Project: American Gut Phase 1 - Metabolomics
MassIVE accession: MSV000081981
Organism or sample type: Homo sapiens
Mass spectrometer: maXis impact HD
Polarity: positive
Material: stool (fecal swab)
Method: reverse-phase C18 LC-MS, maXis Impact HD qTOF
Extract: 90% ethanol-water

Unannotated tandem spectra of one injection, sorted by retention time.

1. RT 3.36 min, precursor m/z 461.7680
133.085 1.000
89.058 0.753
144.075 0.381
177.111 0.368
188.103 0.316
166.090 0.238
210.114 0.228
232.131 0.125
87.042 0.094
102.067 0.085
265.164 0.084
243.150 0.080
134.087 0.072
222.144 0.072

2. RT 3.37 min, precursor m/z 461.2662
89.059 1.000
133.084 0.630
177.111 0.367
166.088 0.187
155.096 0.186
188.102 0.163
232.129 0.161
144.075 0.150
221.135 0.130
131.069 0.104
210.114 0.102
199.124 0.098
461.262 0.093
254.147 0.092

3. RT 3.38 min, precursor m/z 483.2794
89.058 1.000
133.084 0.763
177.110 0.556
221.138 0.287
480.744 0.209
87.043 0.202
210.115 0.195
243.148 0.179
144.078 0.177
166.092 0.173
199.125 0.170
472.289 0.131
80.054 0.127
188.107 0.104

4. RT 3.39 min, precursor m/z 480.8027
89.058 1.000
133.085 0.916
479.243 0.894
177.110 0.436
166.092 0.364
221.142 0.237
155.098 0.199
199.127 0.197
188.105 0.175
397.247 0.165
265.160 0.135
87.043 0.130
232.122 0.126
102.068 0.118

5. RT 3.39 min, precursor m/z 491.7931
89.059 1.000
483.281 0.556
133.084 0.510
177.110 0.485
232.128 0.372
188.103 0.358
483.782 0.339
254.143 0.286
210.115 0.222
221.137 0.217
166.089 0.193
480.800 0.152
144.075 0.119
484.284 0.116

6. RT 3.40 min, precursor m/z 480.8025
133.086 1.000
89.058 0.613
188.102 0.381
479.245 0.377
177.110 0.376
166.088 0.219
144.075 0.184
102.066 0.134
210.112 0.132
155.096 0.131
472.290 0.127
117.088 0.107
131.068 0.104
199.123 0.104

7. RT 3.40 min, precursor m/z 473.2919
133.085 1.000
89.058 0.792
177.111 0.784
155.096 0.433
102.065 0.386
124.078 0.279
199.126 0.244
243.154 0.199
87.041 0.184
134.083 0.120
221.142 0.101
265.165 0.078
88.031 0.071
313.150 0.069

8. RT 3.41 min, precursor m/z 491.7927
133.084 1.000
483.279 0.929
166.087 0.551
89.058 0.478
483.772 0.420
232.127 0.312
276.152 0.304
177.111 0.302
210.117 0.244
188.098 0.241
472.283 0.213
221.136 0.184
480.800 0.152
490.245 0.129

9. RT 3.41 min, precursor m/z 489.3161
487.261 1.000
133.084 0.726
89.057 0.606
177.108 0.546
243.155 0.366
483.280 0.357
188.103 0.266
90.062 0.260
210.112 0.249
472.279 0.234
487.770 0.220
122.065 0.203
102.070 0.191
232.132 0.186

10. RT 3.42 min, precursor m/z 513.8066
89.058 1.000
133.085 0.975
505.291 0.872
232.129 0.712
505.796 0.687
513.802 0.546
188.100 0.514
502.817 0.473
177.112 0.457
506.294 0.438
494.315 0.390
221.136 0.320
144.076 0.262
483.285 0.249

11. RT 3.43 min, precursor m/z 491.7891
89.058 1.000
133.085 0.881
177.110 0.591
199.124 0.476
251.089 0.372
483.287 0.325
221.137 0.285
124.080 0.259
490.243 0.250
188.103 0.191
210.115 0.175
146.098 0.146
87.042 0.129
80.053 0.117

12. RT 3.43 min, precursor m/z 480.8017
133.085 1.000
89.059 0.971
177.111 0.594
155.098 0.289
199.120 0.260
479.256 0.208
103.035 0.177
188.103 0.146
221.139 0.134
243.124 0.119
210.117 0.117
479.168 0.115
196.086 0.093
164.101 0.088

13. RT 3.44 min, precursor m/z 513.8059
133.084 1.000
89.059 0.833
505.290 0.770
210.116 0.484
513.804 0.350
177.110 0.309
505.791 0.301
232.128 0.281
502.816 0.263
254.141 0.198
188.104 0.180
506.297 0.149
144.074 0.145
166.090 0.143

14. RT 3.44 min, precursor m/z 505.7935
89.058 1.000
133.085 0.766
177.110 0.468
188.102 0.241
166.089 0.199
90.061 0.130
144.076 0.129
134.088 0.115
210.112 0.093
199.125 0.085
222.143 0.081
221.139 0.077
243.149 0.075
175.096 0.070

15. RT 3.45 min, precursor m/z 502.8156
89.058 1.000
133.083 0.709
177.113 0.517
221.137 0.189
124.081 0.187
501.267 0.164
175.097 0.153
210.107 0.144
265.168 0.119
199.120 0.101
188.102 0.098
102.067 0.090
235.117 0.085
410.855 0.082

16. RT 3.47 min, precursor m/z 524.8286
523.272 1.000
89.058 0.865
177.110 0.786
133.084 0.746
221.137 0.304
188.097 0.220
134.086 0.184
166.089 0.169
254.142 0.158
521.806 0.148
353.221 0.147
516.304 0.135
524.833 0.118
210.105 0.115

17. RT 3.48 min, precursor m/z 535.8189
527.306 1.000
133.084 0.974
535.818 0.701
89.058 0.620
232.128 0.400
527.809 0.360
254.141 0.331
177.110 0.330
188.101 0.327
221.140 0.282
210.114 0.246
525.334 0.238
533.342 0.181
524.827 0.174

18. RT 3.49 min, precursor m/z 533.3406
89.058 1.000
133.084 0.926
527.300 0.452
221.136 0.351
177.110 0.299
527.804 0.283
276.157 0.225
210.112 0.223
524.827 0.205
516.322 0.197
265.167 0.179
525.328 0.179
166.088 0.171
531.292 0.159

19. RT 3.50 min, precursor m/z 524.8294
133.085 1.000
177.112 0.571
89.058 0.338
523.272 0.285
221.138 0.244
144.077 0.225
265.166 0.181
178.115 0.151
199.126 0.141
188.103 0.128
134.082 0.125
155.097 0.115
124.079 0.113
102.069 0.095

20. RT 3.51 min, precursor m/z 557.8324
557.831 1.000
133.086 0.834
549.324 0.572
177.110 0.351
89.058 0.324
188.101 0.214
549.818 0.198
144.076 0.174
254.142 0.171
166.090 0.159
210.115 0.144
555.859 0.137
546.854 0.135
232.129 0.131

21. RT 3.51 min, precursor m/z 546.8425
89.060 1.000
133.084 0.979
545.290 0.834
177.112 0.641
221.135 0.349
102.067 0.331
144.075 0.298
134.088 0.259
188.103 0.195
210.113 0.195
124.081 0.170
243.152 0.170
538.330 0.160
199.122 0.131

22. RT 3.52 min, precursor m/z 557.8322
549.319 1.000
557.831 0.973
89.058 0.779
133.083 0.623
549.825 0.455
177.110 0.333
254.142 0.308
546.841 0.306
547.346 0.231
221.138 0.191
188.102 0.182
210.118 0.172
243.152 0.160
555.352 0.151

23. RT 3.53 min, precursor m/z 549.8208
133.084 1.000
89.058 0.957
177.113 0.379
166.089 0.348
188.103 0.321
221.138 0.230
254.141 0.148
546.851 0.128
547.342 0.118
549.818 0.118
155.099 0.116
232.126 0.115
243.148 0.106
102.067 0.105

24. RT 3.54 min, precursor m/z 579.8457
133.086 1.000
579.846 0.940
89.058 0.899
177.109 0.478
569.354 0.474
571.336 0.448
577.373 0.315
276.154 0.266
571.836 0.262
568.872 0.241
577.331 0.231
188.101 0.223
166.090 0.165
254.143 0.153

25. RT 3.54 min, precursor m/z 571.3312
89.059 1.000
133.085 0.820
177.110 0.411
221.136 0.308
243.152 0.236
188.102 0.221
155.096 0.180
568.295 0.174
199.126 0.163
232.129 0.151
254.137 0.149
568.850 0.149
569.310 0.147
90.062 0.116

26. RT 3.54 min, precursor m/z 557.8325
133.084 1.000
89.059 0.641
155.097 0.406
221.140 0.250
549.828 0.223
177.112 0.204
199.129 0.186
232.130 0.175
276.152 0.175
549.315 0.153
243.151 0.152
166.089 0.146
266.167 0.136
178.114 0.123

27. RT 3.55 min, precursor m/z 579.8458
579.844 1.000
133.084 0.747
571.336 0.710
177.110 0.587
89.058 0.542
571.833 0.520
572.333 0.366
188.102 0.277
577.365 0.246
569.362 0.245
577.868 0.226
276.154 0.203
221.136 0.190
166.088 0.186

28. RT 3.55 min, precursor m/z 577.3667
133.085 1.000
89.059 0.941
568.850 0.875
571.335 0.647
177.113 0.620
571.833 0.391
144.077 0.305
210.115 0.274
166.091 0.219
362.232 0.208
569.357 0.197
219.125 0.145
575.794 0.145
276.157 0.143

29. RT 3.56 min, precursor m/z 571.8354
133.085 1.000
89.058 0.838
188.102 0.465
177.109 0.303
221.132 0.216
210.114 0.209
232.136 0.119
568.866 0.113
265.170 0.107
144.076 0.101
254.140 0.092
199.126 0.084
571.835 0.078
568.300 0.070

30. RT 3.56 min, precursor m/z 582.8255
582.825 1.000
177.110 0.315
571.333 0.311
579.849 0.306
133.084 0.268
571.840 0.230
580.346 0.224
89.057 0.213
572.339 0.134
144.076 0.118
276.150 0.116
580.851 0.099
579.301 0.096
221.137 0.061

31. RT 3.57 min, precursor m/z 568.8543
133.084 1.000
177.109 0.956
89.059 0.746
265.165 0.337
567.301 0.303
243.152 0.278
102.067 0.249
560.845 0.208
199.134 0.182
166.091 0.170
134.090 0.162
252.164 0.159
103.036 0.152
144.077 0.146

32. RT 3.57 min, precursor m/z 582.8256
582.822 1.000
133.085 0.888
89.059 0.591
177.108 0.537
579.842 0.514
221.136 0.360
131.069 0.194
571.326 0.194
580.350 0.175
199.122 0.134
124.082 0.120
155.099 0.120
222.152 0.120
232.127 0.117

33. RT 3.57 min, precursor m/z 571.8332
133.085 1.000
89.057 0.771
166.091 0.544
254.141 0.512
232.130 0.469
144.078 0.361
177.113 0.318
124.079 0.282
298.167 0.282
265.163 0.266
188.105 0.246
102.066 0.193
239.149 0.190
178.116 0.187

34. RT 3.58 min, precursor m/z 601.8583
601.859 1.000
133.084 0.575
89.058 0.523
593.347 0.483
177.113 0.305
593.845 0.277
590.870 0.250
232.131 0.188
221.139 0.171
591.370 0.159
591.870 0.135
276.153 0.121
309.194 0.120
599.381 0.118

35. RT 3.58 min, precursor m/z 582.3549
133.084 1.000
89.058 0.787
177.110 0.729
221.138 0.404
199.125 0.364
571.330 0.232
243.150 0.230
155.100 0.218
580.348 0.218
265.164 0.161
131.070 0.140
571.838 0.136
90.064 0.135
146.094 0.125

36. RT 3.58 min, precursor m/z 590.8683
133.084 1.000
89.058 0.391
589.312 0.286
177.113 0.250
243.150 0.180
199.126 0.169
144.075 0.157
166.092 0.153
274.186 0.105
254.142 0.086
175.097 0.083
210.113 0.082
221.135 0.082
232.131 0.076

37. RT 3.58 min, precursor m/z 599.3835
177.110 1.000
89.058 0.917
593.346 0.706
133.085 0.629
590.878 0.608
221.137 0.481
599.383 0.448
144.077 0.350
591.375 0.314
597.315 0.300
593.846 0.252
276.153 0.249
87.043 0.231
254.138 0.202

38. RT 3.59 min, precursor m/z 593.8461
89.059 1.000
133.084 0.892
177.111 0.576
232.129 0.269
188.104 0.220
210.118 0.162
134.086 0.151
265.162 0.134
166.088 0.123
168.105 0.119
117.088 0.115
221.130 0.113
582.367 0.102
131.066 0.097

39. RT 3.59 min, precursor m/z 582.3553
133.084 1.000
89.058 0.702
177.112 0.556
221.136 0.266
199.127 0.161
309.188 0.146
243.150 0.133
131.069 0.120
265.162 0.108
124.079 0.090
155.101 0.080
117.089 0.074
87.044 0.073
178.116 0.070

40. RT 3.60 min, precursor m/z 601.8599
601.855 1.000
133.084 0.591
89.059 0.577
593.349 0.538
177.110 0.525
599.876 0.271
591.371 0.235
221.134 0.233
599.392 0.221
144.076 0.174
593.846 0.162
188.099 0.139
298.169 0.130
276.154 0.110

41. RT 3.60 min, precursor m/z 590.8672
133.084 1.000
89.060 0.831
177.110 0.531
188.100 0.353
103.037 0.251
589.313 0.197
131.069 0.192
243.144 0.171
210.115 0.167
221.136 0.148
265.160 0.127
232.125 0.123
87.041 0.114
583.358 0.114

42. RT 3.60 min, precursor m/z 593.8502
89.059 1.000
133.086 0.987
177.111 0.418
166.091 0.355
210.116 0.340
254.147 0.272
144.076 0.229
591.368 0.227
188.103 0.220
232.127 0.187
155.100 0.155
276.157 0.146
274.182 0.133
199.128 0.122

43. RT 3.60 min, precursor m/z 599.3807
133.085 1.000
89.058 0.618
590.871 0.563
591.374 0.262
166.091 0.260
144.078 0.254
103.038 0.238
593.346 0.197
599.380 0.183
298.167 0.178
597.838 0.167
210.118 0.161
265.172 0.156
525.280 0.137

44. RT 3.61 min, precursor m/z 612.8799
133.085 1.000
177.110 0.969
89.058 0.725
611.328 0.587
221.141 0.337
232.128 0.255
188.106 0.219
144.077 0.208
593.351 0.177
199.122 0.151
134.091 0.142
274.177 0.137
166.093 0.129
398.251 0.126

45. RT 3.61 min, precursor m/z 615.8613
133.084 1.000
89.058 0.449
254.141 0.294
177.111 0.278
155.097 0.239
87.042 0.234
276.151 0.208
221.137 0.190
265.945 0.154
615.858 0.150
134.088 0.148
188.100 0.137
210.118 0.132
199.117 0.130

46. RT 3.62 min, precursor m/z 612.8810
89.059 1.000
611.329 0.472
177.110 0.413
133.084 0.408
221.137 0.341
188.100 0.269
87.042 0.190
232.129 0.160
166.094 0.156
210.113 0.156
296.187 0.154
428.159 0.124
609.878 0.120
609.352 0.118

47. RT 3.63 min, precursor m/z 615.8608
133.084 1.000
89.059 0.693
177.109 0.396
232.132 0.336
298.169 0.283
229.920 0.257
247.931 0.226
221.138 0.223
311.948 0.192
246.920 0.189
144.075 0.184
265.164 0.178
243.145 0.168
188.100 0.147

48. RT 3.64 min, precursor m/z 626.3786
623.031 1.000
624.034 0.240
177.111 0.179
89.059 0.172
133.084 0.137
623.873 0.128
221.136 0.120
624.373 0.107
541.007 0.092
199.124 0.073
622.030 0.067
243.149 0.060
155.098 0.052
478.991 0.043

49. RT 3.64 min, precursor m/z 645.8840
645.884 1.000
133.085 0.890
177.110 0.722
89.058 0.481
634.893 0.336
643.414 0.293
131.069 0.256
637.370 0.223
309.190 0.208
635.394 0.206
144.078 0.201
643.906 0.201
637.856 0.150
298.172 0.140

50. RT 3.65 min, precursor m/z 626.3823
623.033 1.000
624.036 0.327
133.084 0.269
177.110 0.148
89.058 0.139
221.141 0.106
199.125 0.073
622.028 0.061
243.150 0.060
245.936 0.051
155.098 0.046
623.878 0.042
265.168 0.040
541.007 0.034

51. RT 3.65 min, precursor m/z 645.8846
645.884 1.000
89.057 0.602
133.085 0.583
177.112 0.364
637.875 0.342
643.410 0.296
644.001 0.281
166.086 0.267
637.368 0.247
635.905 0.238
144.077 0.206
634.898 0.204
124.078 0.199
643.893 0.199

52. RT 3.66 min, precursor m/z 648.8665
648.863 1.000
89.058 0.399
645.884 0.397
646.382 0.366
177.110 0.354
133.085 0.261
637.876 0.164
645.351 0.151
646.886 0.136
637.362 0.128
638.393 0.097
320.187 0.093
199.128 0.090
298.165 0.087

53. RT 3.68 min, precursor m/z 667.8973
133.085 1.000
667.898 0.897
177.111 0.359
89.057 0.315
665.930 0.310
665.420 0.303
659.393 0.219
657.417 0.189
276.152 0.177
606.505 0.177
221.135 0.175
232.127 0.140
175.099 0.126
659.900 0.121

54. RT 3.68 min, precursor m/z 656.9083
133.085 1.000
655.348 0.568
89.060 0.491
221.135 0.464
177.111 0.327
656.911 0.283
144.078 0.173
653.912 0.173
265.173 0.164
654.391 0.158
525.285 0.152
90.061 0.149
276.149 0.149
87.041 0.140

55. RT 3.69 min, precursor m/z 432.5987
133.083 1.000
89.058 0.923
155.098 0.749
177.111 0.603
124.080 0.429
146.090 0.347
102.068 0.338
80.053 0.242
125.086 0.192
157.867 0.174
410.462 0.174
157.090 0.169
210.121 0.169
111.076 0.164

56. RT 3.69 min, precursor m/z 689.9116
689.911 1.000
133.085 0.820
89.058 0.587
177.110 0.451
687.439 0.391
687.940 0.328
681.402 0.287
681.908 0.256
188.100 0.252
303.140 0.199
155.097 0.180
678.932 0.177
144.074 0.158
600.013 0.142

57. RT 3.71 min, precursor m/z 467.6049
133.085 1.000
89.057 0.639
221.139 0.346
177.109 0.260
210.114 0.228
188.103 0.214
254.144 0.160
168.104 0.158
87.044 0.147
462.262 0.147
215.128 0.140
144.079 0.127
323.850 0.096
166.088 0.094

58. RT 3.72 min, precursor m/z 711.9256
711.928 1.000
133.085 0.340
700.928 0.333
177.112 0.316
701.445 0.303
703.402 0.265
703.917 0.262
709.440 0.231
701.944 0.184
144.074 0.180
513.285 0.163
709.955 0.163
89.059 0.153
124.077 0.153

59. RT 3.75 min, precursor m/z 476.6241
89.058 1.000
133.085 0.897
102.066 0.531
177.114 0.419
124.079 0.249
146.092 0.215
155.096 0.187
199.123 0.182
221.139 0.180
190.120 0.167
134.088 0.132
178.113 0.119
117.089 0.106
168.108 0.095

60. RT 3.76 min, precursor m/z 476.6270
133.085 1.000
89.058 0.726
177.110 0.629
124.080 0.436
155.098 0.422
221.138 0.339
199.125 0.289
102.068 0.144
168.105 0.138
144.072 0.132
80.054 0.123
90.062 0.115
146.094 0.106
134.091 0.100

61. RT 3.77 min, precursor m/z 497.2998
133.085 1.000
89.057 0.606
177.112 0.470
124.081 0.367
210.115 0.363
232.129 0.330
80.055 0.287
479.283 0.273
117.090 0.253
144.076 0.217
215.125 0.203
102.062 0.197
131.075 0.183
146.099 0.180

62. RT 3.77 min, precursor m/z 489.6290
89.059 1.000
133.084 0.800
177.110 0.649
80.053 0.403
102.068 0.386
199.124 0.334
87.043 0.248
155.098 0.244
124.079 0.216
111.070 0.202
221.140 0.164
146.091 0.153
166.089 0.149
117.089 0.147

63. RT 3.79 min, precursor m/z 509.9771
133.085 1.000
89.059 0.860
177.112 0.798
215.130 0.271
276.160 0.250
244.154 0.220
234.126 0.190
155.098 0.188
188.100 0.179
210.112 0.161
232.131 0.152
166.090 0.146
192.099 0.128
508.307 0.128

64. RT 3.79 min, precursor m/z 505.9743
89.058 1.000
133.086 0.836
155.097 0.651
177.110 0.647
188.106 0.353
102.067 0.342
80.053 0.217
221.135 0.207
166.090 0.183
199.126 0.183
146.093 0.177
124.079 0.158
168.103 0.139
210.117 0.129

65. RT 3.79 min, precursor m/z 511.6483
177.111 1.000
133.086 0.803
89.058 0.798
215.125 0.429
124.080 0.314
155.098 0.307
254.150 0.261
188.105 0.255
221.137 0.241
146.093 0.236
166.090 0.213
87.042 0.209
309.184 0.179
133.053 0.174

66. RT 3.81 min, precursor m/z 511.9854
133.085 1.000
89.058 0.946
177.112 0.550
215.127 0.302
155.097 0.215
497.292 0.194
435.261 0.174
102.066 0.169
80.053 0.143
111.072 0.141
221.132 0.141
122.062 0.135
195.116 0.128
134.088 0.118

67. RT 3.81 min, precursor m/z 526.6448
89.058 1.000
177.111 0.662
133.083 0.609
166.088 0.401
102.068 0.306
188.104 0.293
124.079 0.224
221.139 0.214
232.123 0.212
199.118 0.147
265.172 0.147
134.088 0.143
518.967 0.141
146.091 0.132

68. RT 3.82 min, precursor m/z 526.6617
133.086 1.000
89.060 0.730
221.134 0.367
177.112 0.344
188.101 0.279
265.162 0.219
155.100 0.209
199.127 0.169
166.090 0.156
124.080 0.152
250.810 0.148
146.095 0.135
87.041 0.112
481.262 0.110

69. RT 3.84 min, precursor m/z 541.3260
133.085 1.000
177.110 0.830
89.059 0.736
215.126 0.453
221.137 0.300
102.068 0.278
155.098 0.261
166.091 0.209
124.077 0.194
210.113 0.187
533.988 0.182
144.075 0.158
232.131 0.158
435.218 0.158

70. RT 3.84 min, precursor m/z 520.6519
133.084 1.000
89.059 0.706
177.110 0.544
155.097 0.341
102.067 0.250
124.080 0.250
131.068 0.156
221.136 0.154
134.087 0.143
243.147 0.120
166.094 0.112
200.121 0.109
188.098 0.104
380.114 0.104

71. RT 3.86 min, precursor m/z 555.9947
89.058 1.000
133.084 0.797
177.111 0.684
102.067 0.445
215.127 0.371
188.102 0.328
221.135 0.328
166.088 0.264
124.078 0.261
523.313 0.224
263.137 0.215
87.042 0.187
210.117 0.172
107.068 0.169

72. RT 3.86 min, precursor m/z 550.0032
177.110 1.000
89.059 0.979
133.085 0.890
221.136 0.450
155.096 0.387
124.080 0.187
166.089 0.186
199.121 0.168
102.066 0.155
87.042 0.129
232.129 0.111
547.960 0.103
265.161 0.102
168.113 0.101

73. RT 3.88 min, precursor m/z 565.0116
177.110 1.000
133.084 0.997
89.059 0.975
563.299 0.515
221.139 0.394
155.105 0.306
146.094 0.289
102.070 0.242
199.129 0.190
190.114 0.168
124.080 0.165
562.983 0.160
525.296 0.157
168.105 0.149

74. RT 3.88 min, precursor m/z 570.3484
133.084 1.000
89.059 0.704
177.110 0.554
199.125 0.310
221.139 0.310
155.096 0.255
146.092 0.223
124.079 0.190
188.103 0.177
287.166 0.177
168.107 0.174
254.131 0.163
210.121 0.133
324.206 0.130

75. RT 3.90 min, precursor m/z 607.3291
607.326 1.000
177.109 0.066
187.119 0.063
240.082 0.059
133.083 0.055
419.220 0.055
154.088 0.048
584.652 0.048
604.340 0.048
436.711 0.044
256.154 0.041
543.904 0.041
564.314 0.041
136.117 0.038

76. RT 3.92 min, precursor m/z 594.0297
133.083 1.000
89.058 0.549
199.120 0.416
124.079 0.320
221.139 0.317
144.076 0.273
155.097 0.259
177.111 0.259
178.115 0.233
102.069 0.227
243.147 0.195
164.102 0.186
592.331 0.180
87.043 0.174

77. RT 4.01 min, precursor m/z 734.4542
734.458 1.000
215.125 0.428
717.422 0.179
89.060 0.176
714.222 0.140
671.410 0.128
731.300 0.119
213.125 0.115
109.058 0.112
699.436 0.112
726.704 0.109
675.086 0.106
131.082 0.103
339.041 0.100

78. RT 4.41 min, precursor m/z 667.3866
667.392 1.000
437.066 0.105
133.080 0.102
233.008 0.086
219.103 0.084
183.089 0.081
307.123 0.079
119.954 0.076
573.223 0.076
665.228 0.076
133.063 0.073
170.908 0.073
180.100 0.073
614.355 0.073

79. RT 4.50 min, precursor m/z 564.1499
564.147 1.000
505.131 0.322
446.117 0.234
506.127 0.171
177.109 0.168
445.107 0.166
562.131 0.128
561.355 0.111
133.084 0.095
146.098 0.095
547.342 0.095
562.165 0.093
190.969 0.090
319.065 0.088

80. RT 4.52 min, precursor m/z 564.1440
564.148 1.000
446.116 0.401
505.131 0.338
447.128 0.189
506.129 0.175
445.120 0.171
133.087 0.132
431.094 0.110
562.145 0.108
143.069 0.090
530.942 0.081
89.061 0.075
166.084 0.067
254.150 0.067

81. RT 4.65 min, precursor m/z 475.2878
475.286 1.000
473.273 0.140
356.850 0.091
170.092 0.088
213.165 0.088
279.156 0.085
324.796 0.081
441.286 0.081
473.160 0.081
272.805 0.078
127.112 0.075
371.112 0.075
394.119 0.075
397.123 0.075

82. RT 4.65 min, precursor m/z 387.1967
387.198 1.000
368.315 0.105
245.023 0.089
95.083 0.086
77.005 0.083
255.119 0.083
359.204 0.083
371.123 0.083
313.948 0.080
363.136 0.077
134.033 0.073
371.255 0.073
300.990 0.070
159.114 0.064

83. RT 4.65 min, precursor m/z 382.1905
321.161 1.000
121.098 0.621
201.121 0.545
261.149 0.366
209.096 0.345
323.139 0.317
380.295 0.317
323.177 0.310
233.149 0.303
230.076 0.290
103.886 0.269
87.043 0.262
359.121 0.248
164.078 0.241

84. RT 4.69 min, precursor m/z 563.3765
563.376 1.000
505.129 0.086
561.355 0.045
561.319 0.031
551.648 0.029
179.090 0.027
323.189 0.027
87.046 0.026
158.113 0.026
445.112 0.025
414.989 0.024
446.108 0.024
500.284 0.024
218.120 0.023

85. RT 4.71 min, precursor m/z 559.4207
541.390 1.000
117.093 0.571
233.169 0.561
175.138 0.490
476.139 0.479
176.139 0.439
521.116 0.429
444.152 0.398
194.901 0.378
418.188 0.357
516.947 0.347
383.105 0.326
445.142 0.326
557.304 0.306

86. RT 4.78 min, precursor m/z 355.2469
355.242 1.000
79.054 0.112
288.076 0.109
193.120 0.106
343.049 0.106
167.056 0.091
271.099 0.088
312.215 0.085
81.068 0.079
115.960 0.079
261.197 0.079
282.172 0.076
129.015 0.073
160.102 0.069

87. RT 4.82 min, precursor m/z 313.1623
313.161 1.000
311.214 0.168
237.116 0.141
311.184 0.118
311.309 0.098
132.039 0.091
151.109 0.088
167.104 0.088
281.205 0.084
191.089 0.081
257.190 0.081
227.025 0.077
153.054 0.074
295.228 0.071

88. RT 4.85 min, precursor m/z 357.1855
357.185 1.000
355.239 0.193
295.227 0.142
185.123 0.136
319.193 0.098
161.094 0.095
163.098 0.086
195.082 0.077
234.140 0.077
127.105 0.074
151.065 0.065
159.122 0.065
220.171 0.065
321.908 0.065

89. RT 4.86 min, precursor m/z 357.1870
357.187 1.000
355.237 0.092
319.193 0.069
147.114 0.062
186.075 0.062
354.943 0.060
213.062 0.058
355.120 0.056
187.044 0.052
129.070 0.050
115.052 0.048
230.940 0.048
257.158 0.048
338.115 0.048

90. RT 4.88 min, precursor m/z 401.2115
401.213 1.000
83.047 0.066
398.357 0.066
343.137 0.060
330.003 0.051
191.013 0.050
271.073 0.050
357.197 0.045
399.349 0.045
191.057 0.042
399.315 0.042
259.101 0.040
159.113 0.038
255.174 0.038

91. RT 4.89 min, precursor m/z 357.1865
357.191 1.000
355.241 0.211
187.059 0.179
89.058 0.100
159.071 0.100
355.183 0.097
263.132 0.094
228.926 0.082
276.887 0.076
91.053 0.073
180.055 0.065
160.013 0.062
134.951 0.056
187.020 0.056
